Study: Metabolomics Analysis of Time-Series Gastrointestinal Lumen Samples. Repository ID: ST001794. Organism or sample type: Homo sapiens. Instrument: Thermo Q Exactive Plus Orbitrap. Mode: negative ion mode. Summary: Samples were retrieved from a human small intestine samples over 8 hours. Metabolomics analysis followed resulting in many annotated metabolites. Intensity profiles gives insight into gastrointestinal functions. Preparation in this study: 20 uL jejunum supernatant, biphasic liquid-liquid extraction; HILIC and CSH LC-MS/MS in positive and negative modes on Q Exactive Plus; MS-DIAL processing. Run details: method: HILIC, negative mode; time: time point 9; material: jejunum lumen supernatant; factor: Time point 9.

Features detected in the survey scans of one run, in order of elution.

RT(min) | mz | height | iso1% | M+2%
6.28 | 262.619 | 2.0e5 | - | -
6.28 | 287.611 | 1.8e5 | - | -
6.28 | 122.085 | 1.5e5 | - | -
6.28 | 514.494 | 4.9e5 | 31 | -
6.28 | 128.821 | 3.7e5 | - | -
6.28 | 514.081 | 2.8e5 | - | -
6.28 | 128.824 | 2.0e5 | - | -
6.29 | 514.059 | 3.8e5 | 26 | -
6.29 | 496.272 | 8.6e4 | - | -
6.29 | 446.289 | 8.1e4 | - | -
6.29 | 515.078 | 7.7e4 | - | -
6.30 | 477.271 | 1.9e5 | - | -
6.30 | 464.491 | 1.1e5 | - | -
6.31 | 112.984 | 2.0e5 | - | -
6.31 | 167.835 | 1.9e5 | - | -
6.31 | 75.007 | 1.1e5 | - | -
6.31 | 582.271 | 1.0e5 | 38 | -
6.31 | 134.893 | 8.3e4 | - | -
6.31 | 160.840 | 5.7e5 | - | -
6.31 | 255.821 | 2.7e5 | - | -
6.31 | 197.807 | 2.5e5 | - | -
6.31 | 195.810 | 2.3e5 | - | -
6.31 | 169.832 | 2.1e5 | - | -
6.31 | 462.285 | 1.4e5 | 40 | -
6.31 | 199.804 | 1.1e5 | - | -
6.31 | 171.830 | 1.0e5 | - | -
6.31 | 589.166 | 9.3e4 | - | -
6.31 | 140.984 | 8.9e4 | - | -
6.31 | 284.970 | 7.6e4 | - | -
6.32 | 162.838 | 5.6e5 | - | -
6.32 | 257.818 | 2.6e5 | - | -
6.32 | 164.835 | 1.9e5 | - | -
6.32 | 269.066 | 9.7e4 | - | -
6.32 | 259.815 | 7.7e4 | - | -
6.32 | 112.984 | 3.0e5 | - | -
6.32 | 500.277 | 9.7e4 | 27 | -
6.33 | 448.306 | 2.0e5 | - | -
6.33 | 61.987 | 1.4e5 | - | -
6.33 | 413.275 | 1.1e5 | 24 | -
6.33 | 532.288 | 9.2e4 | - | -
6.33 | 449.252 | 8.8e4 | 19 | 28
6.33 | 116.927 | 2.1e5 | - | -
6.33 | 273.037 | 1.9e5 | - | -
6.33 | 115.919 | 1.2e5 | - | -
6.33 | 237.061 | 1.1e5 | - | -
6.33 | 261.087 | 9.3e4 | 19 | -
6.34 | 132.866 | 5.4e5 | - | -
6.35 | 112.984 | 3.1e5 | - | -
6.35 | 512.267 | 2.7e5 | 27 | -
6.35 | 216.087 | 1.6e5 | - | -
6.35 | 185.044 | 1.8e5 | 10 | -
6.35 | 328.161 | 8.6e4 | 29 | -
6.35 | 140.984 | 1.0e5 | - | -
6.36 | 316.166 | 1.7e5 | 17 | -
6.36 | 184.079 | 3.2e5 | 8 | -
6.36 | 667.345 | 2.0e5 | 38 | 12
6.36 | 531.261 | 7.8e4 | 21 | -
6.37 | 550.244 | 1.2e5 | 32 | -
6.37 | 516.288 | 9.4e4 | - | -
6.37 | 132.065 | 7.9e4 | - | -
6.38 | 115.919 | 1.2e5 | - | -
6.38 | 89.023 | 5.5e5 | - | -
6.38 | 462.285 | 2.8e5 | 34 | -
6.39 | 112.984 | 3.2e5 | - | -
6.39 | 425.276 | 1.5e5 | 26 | -
6.39 | 431.229 | 8.3e4 | 24 | -
6.39 | 328.223 | 7.7e4 | 17 | -
6.39 | 170.995 | 3.3e5 | 5 | 5
6.39 | 275.113 | 1.0e5 | - | -
6.40 | 61.987 | 1.5e5 | - | -
6.40 | 199.060 | 1.5e5 | 13 | -
6.40 | 267.073 | 1.8e5 | 11 | -
6.40 | 387.203 | 1.1e5 | 18 | -
6.41 | 112.984 | 3.7e5 | - | -
6.41 | 65.013 | 2.1e5 | - | -
6.41 | 215.055 | 2.4e5 | - | -
6.41 | 200.055 | 1.0e5 | - | -
6.43 | 757.272 | 1.3e5 | 53 | 12
6.43 | 157.035 | 2.0e5 | - | -
6.43 | 500.267 | 1.9e5 | 27 | -
6.43 | 519.076 | 1.3e5 | 25 | -
6.44 | 132.866 | 6.1e5 | - | -
6.44 | 140.985 | 1.2e5 | - | -
6.44 | 112.984 | 4.1e5 | 3 | -
6.44 | 154.036 | 7.6e4 | - | -
6.45 | 261.127 | 4.6e5 | 12 | 5
6.45 | 522.238 | 9.1e4 | 28 | -
6.46 | 498.288 | 1.2e5 | 30 | -
6.46 | 160.841 | 4.3e5 | - | -
6.46 | 289.616 | 1.6e5 | 39 | -
6.46 | 600.227 | 1.4e5 | 33 | 10
6.46 | 443.286 | 1.3e5 | 22 | -
6.46 | 636.298 | 7.9e4 | 45 | 18
6.47 | 462.285 | 1.2e5 | 32 | -
6.47 | 479.263 | 7.8e4 | 20 | -
6.48 | 203.066 | 7.5e4 | - | -
6.48 | 339.092 | 7.5e4 | 17 | -
6.49 | 524.298 | 8.4e4 | 41 | -
6.49 | 329.063 | 1.4e5 | 13 | 20
6.49 | 530.278 | 8.0e4 | 29 | -
6.50 | 311.070 | 3.1e5 | 14 | 5
6.50 | 65.013 | 1.5e5 | - | -
6.50 | 182.027 | 1.4e5 | 9 | -
6.50 | 116.927 | 4.0e5 | - | -
6.50 | 467.264 | 1.5e5 | 20 | -
6.50 | 215.032 | 1.2e5 | - | -
6.51 | 555.170 | 1.2e5 | 27 | -
6.52 | 348.192 | 2.0e5 | 17 | -
6.52 | 210.076 | 1.4e5 | - | -
6.52 | 295.051 | 8.6e4 | - | -
6.53 | 61.987 | 2.4e5 | - | -
6.53 | 132.866 | 6.1e5 | - | -
6.53 | 116.927 | 4.1e5 | - | -
6.54 | 112.984 | 4.2e5 | - | -
6.54 | 500.308 | 1.2e5 | 30 | -
6.55 | 165.018 | 8.2e4 | - | -
6.55 | 334.122 | 9.9e4 | 20 | -
6.56 | 187.940 | 4.1e5 | - | -
6.56 | 191.018 | 2.1e5 | - | -
6.56 | 443.155 | 7.9e4 | 24 | -
6.57 | 112.984 | 4.0e5 | - | -
6.57 | 65.013 | 1.4e5 | - | -
6.57 | 553.300 | 1.1e5 | 28 | -
6.57 | 363.080 | 4.3e5 | 14 | -
6.57 | 549.146 | 2.3e5 | 28 | 6
6.57 | 563.092 | 1.1e5 | 26 | -
6.57 | 229.936 | 8.0e4 | - | -
6.57 | 522.282 | 7.5e4 | - | -
6.58 | 302.150 | 3.4e5 | 19 | -
6.58 | 435.187 | 1.3e5 | 27 | -
6.58 | 190.927 | 8.2e4 | - | -
6.60 | 112.984 | 4.5e5 | - | -
6.60 | 160.841 | 3.7e5 | - | -
6.60 | 565.300 | 2.9e5 | 30 | 8
6.60 | 481.243 | 1.0e5 | 25 | -
6.60 | 208.933 | 1.2e5 | - | -
6.61 | 89.023 | 4.9e5 | - | -
6.61 | 65.013 | 1.5e5 | - | -
6.61 | 142.024 | 3.0e5 | - | -
6.61 | 140.009 | 2.2e5 | - | -
6.61 | 253.071 | 7.5e4 | 13 | -
6.62 | 116.927 | 4.3e5 | - | -
6.62 | 496.267 | 1.1e5 | 23 | -
6.62 | 193.035 | 9.3e4 | - | -
6.62 | 97.003 | 2.1e5 | 4 | -
6.62 | 65.013 | 1.6e5 | - | -
6.63 | 100.932 | 3.5e5 | - | -
6.63 | 611.379 | 1.8e5 | 35 | 7
6.63 | 189.029 | 1.2e5 | 9 | -
6.63 | 291.032 | 9.6e4 | - | -
6.64 | 132.866 | 5.9e5 | - | -
6.64 | 140.009 | 4.2e5 | 5 | -
6.64 | 596.147 | 3.9e5 | 32 | -
6.64 | 229.033 | 1.9e5 | - | -
6.64 | 144.922 | 1.2e5 | - | -
6.64 | 345.972 | 1.1e5 | - | -
6.64 | 574.323 | 8.8e4 | 30 | -
6.64 | 266.089 | 1.4e5 | 10 | -
6.65 | 296.024 | 8.7e4 | - | -
6.66 | 597.303 | 1.7e5 | 27 | -
6.67 | 115.919 | 1.8e5 | - | -
6.67 | 396.092 | 1.5e5 | 20 | -
6.67 | 412.079 | 1.3e5 | - | -
6.67 | 235.071 | 1.1e5 | - | -
6.67 | 462.176 | 2.2e5 | 24 | 5
6.67 | 371.074 | 1.0e5 | 22 | 30
6.68 | 229.071 | 2.1e5 | 12 | -
6.70 | 160.840 | 3.7e5 | - | -
6.70 | 411.260 | 1.9e5 | 23 | -
6.70 | 314.208 | 1.9e5 | 21 | -
6.70 | 350.184 | 1.1e5 | 18 | 33
6.70 | 334.176 | 1.1e5 | 21 | -
6.70 | 166.016 | 3.1e5 | 6 | 6
6.70 | 571.288 | 2.9e5 | 25 | -
6.70 | 65.013 | 1.2e5 | - | -
6.71 | 387.071 | 2.6e5 | 24 | -
6.71 | 227.103 | 1.4e5 | 11 | -
6.71 | 201.087 | 9.8e4 | - | -
6.72 | 116.927 | 4.6e5 | - | -
6.72 | 232.931 | 1.3e5 | - | -
6.72 | 129.018 | 1.1e5 | - | -
6.72 | 567.316 | 8.6e4 | - | -
6.73 | 160.841 | 4.7e5 | - | -
6.73 | 363.164 | 3.1e5 | 41 | -
6.73 | 112.984 | 4.4e5 | - | -
6.74 | 89.023 | 5.4e5 | - | -
6.74 | 159.028 | 1.7e5 | 6 | -
6.74 | 259.075 | 9.5e4 | 13 | -
6.74 | 160.841 | 5.1e5 | - | -
6.74 | 139.025 | 2.6e5 | 5 | -
6.74 | 102.955 | 8.3e4 | - | -
6.74 | 237.060 | 1.7e5 | 9 | -
6.75 | 461.071 | 7.6e4 | 24 | -
6.75 | 112.984 | 4.6e5 | 4 | -
6.75 | 65.013 | 1.3e5 | - | -
6.76 | 183.015 | 3.1e5 | 6 | -
6.77 | 494.311 | 1.7e5 | 31 | -
6.78 | 116.927 | 4.3e5 | - | -
6.78 | 327.134 | 1.6e5 | 20 | -
6.78 | 271.082 | 1.3e5 | - | -
